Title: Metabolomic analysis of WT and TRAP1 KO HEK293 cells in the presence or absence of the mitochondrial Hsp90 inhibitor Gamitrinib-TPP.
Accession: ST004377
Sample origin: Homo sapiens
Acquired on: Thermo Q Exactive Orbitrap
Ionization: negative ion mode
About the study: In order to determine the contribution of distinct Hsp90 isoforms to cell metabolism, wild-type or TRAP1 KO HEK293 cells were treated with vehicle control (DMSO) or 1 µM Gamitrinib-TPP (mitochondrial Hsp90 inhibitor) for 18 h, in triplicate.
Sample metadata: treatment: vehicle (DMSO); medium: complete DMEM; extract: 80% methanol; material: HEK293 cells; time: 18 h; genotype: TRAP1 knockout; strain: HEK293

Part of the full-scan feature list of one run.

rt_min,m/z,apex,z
12.35,346.055,1.8e5,-
12.35,154.015,7.5e4,-
12.35,93.009,2.9e4,-
12.35,415.077,2.5e4,-
12.37,174.028,1.6e5,-
12.37,210.016,1.1e5,-
12.37,618.100,9.5e4,-
12.37,157.006,8.3e4,-
12.37,640.082,5.7e4,-
12.37,142.015,5.6e4,-
12.37,273.966,5.0e4,-
12.37,185.057,3.9e4,-
12.37,131.091,3.7e4,-
12.39,385.077,2.4e5,1
12.39,174.026,1.3e5,-
12.39,454.078,1.1e5,-
12.39,199.171,9.4e4,-
12.39,665.119,5.4e4,-
12.39,197.097,5.4e4,-
12.39,194.989,4.9e4,-
12.39,679.173,4.2e4,-
12.39,222.059,3.8e4,-
12.39,128.031,3.3e4,-
12.41,174.100,2.0e5,-
12.41,173.979,1.8e5,-
12.41,311.977,5.6e4,-
12.41,168.030,5.0e4,-
12.41,134.028,4.3e4,-
12.41,393.074,4.0e4,-
12.41,643.137,3.8e4,-
12.43,313.045,6.5e4,-
12.43,517.112,4.3e4,-
12.43,284.268,4.0e4,-
12.43,519.041,3.7e4,-
12.43,909.099,3.4e4,-
12.43,155.009,3.4e4,-
12.43,102.970,2.6e4,-
12.45,289.995,2.0e5,-
12.45,887.119,7.3e4,-
12.45,151.040,5.7e4,-
